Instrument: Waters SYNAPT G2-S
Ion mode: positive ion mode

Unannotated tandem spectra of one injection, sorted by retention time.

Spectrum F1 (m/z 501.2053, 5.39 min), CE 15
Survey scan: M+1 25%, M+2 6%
346.9372;4 | 325.1363;4 | 323.1824;4 | 265.1436;6 | 247.1313;35 | 229.1178;4 | 217.0813;4 | 211.0048;7 | 193.0258;5 | 187.0553;4 | 152.0809;7 | 152.0763;7 | 151.0749;100 | 123.0800;13

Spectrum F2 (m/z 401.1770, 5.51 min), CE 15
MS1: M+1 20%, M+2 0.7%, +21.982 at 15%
396.1278;18 | 282.9428;15 | 229.0817;14 | 227.0620;13 | 226.1524;14 | 225.1462;100 | 225.0789;16 | 217.0333;23 | 212.0255;14 | 211.0830;13 | 210.0366;13 | 207.1210;18 | 198.1944;13 | 150.1340;14

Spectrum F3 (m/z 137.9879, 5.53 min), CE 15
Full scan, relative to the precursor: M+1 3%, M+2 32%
100.9553;100

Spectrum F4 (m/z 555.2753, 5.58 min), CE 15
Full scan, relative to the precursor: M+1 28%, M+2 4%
555.2679;19 | 439.2316;9 | 383.1829;19 | 383.1707;9 | 380.2502;32 | 379.2447;100 | 362.2407;8 | 361.2435;10 | 361.2320;52 | 307.0716;8 | 281.3267;14 | 236.9973;9 | 211.1297;12 | 157.1050;19

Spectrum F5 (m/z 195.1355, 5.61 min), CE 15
178.0763;39 | 175.9185;15 | 165.0697;100 | 157.9671;20 | 155.0851;33 | 150.0159;33 | 138.9632;15 | 136.9710;29 | 133.1022;18 | 118.9174;19 | 115.9663;25 | 114.9827;22 | 113.9637;51 | 107.0469;29

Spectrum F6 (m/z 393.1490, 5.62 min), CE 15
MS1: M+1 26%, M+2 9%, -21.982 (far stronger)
393.1493;100 | 375.1359;18 | 347.0634;7 | 309.1691;7 | 307.0805;7 | 276.0067;7 | 257.1045;7 | 239.0135;6 | 225.0362;7 | 217.1149;18 | 201.0824;7 | 179.0342;7 | 145.1017;6 | 117.0691;9

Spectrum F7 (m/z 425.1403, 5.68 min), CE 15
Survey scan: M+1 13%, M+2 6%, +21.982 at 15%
425.1415;62 | 327.1022;47 | 323.9241;83 | 267.0975;46 | 263.0750;47 | 257.1084;100 | 253.1892;54 | 249.1036;56 | 241.9893;57 | 239.0925;45 | 171.1355;45 | 166.0073;49 | 158.9080;40 | 112.9931;45

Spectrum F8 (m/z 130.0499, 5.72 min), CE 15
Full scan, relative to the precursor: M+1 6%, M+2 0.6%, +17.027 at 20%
116.0636;100

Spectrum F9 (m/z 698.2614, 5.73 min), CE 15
698.2542;100 | 694.0054;22 | 693.4977;21 | 688.2113;46 | 672.5041;33 | 668.0549;21 | 661.2540;22 | 644.5633;24 | 501.2102;20 | 386.0851;25 | 318.1170;21 | 285.1346;27 | 189.0948;25 | 110.0716;24

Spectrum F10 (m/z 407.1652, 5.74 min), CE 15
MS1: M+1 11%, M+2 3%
390.1240;46 | 266.1180;48 | 256.0592;70 | 244.0647;100 | 235.1368;49 | 233.1133;50 | 233.0263;70 | 217.0324;65 | 203.0067;43 | 165.0915;68 | 148.0000;43 | 144.0529;45 | 135.1153;50 | 135.1077;49

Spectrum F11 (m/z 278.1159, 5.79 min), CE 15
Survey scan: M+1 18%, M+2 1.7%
278.1169;56 | 201.0069;52 | 201.0033;100 | 179.0482;27 | 168.1049;40 | 165.0367;23 | 149.0281;70 | 148.9935;22 | 147.0501;29 | 132.0230;20 | 131.0213;60 | 123.0207;93 | 112.0530;36 | 103.0330;78

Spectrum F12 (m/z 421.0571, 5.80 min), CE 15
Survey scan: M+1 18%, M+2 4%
421.0540;2 | 247.0701;2 | 246.0658;13 | 245.0632;100 | 198.9809;3
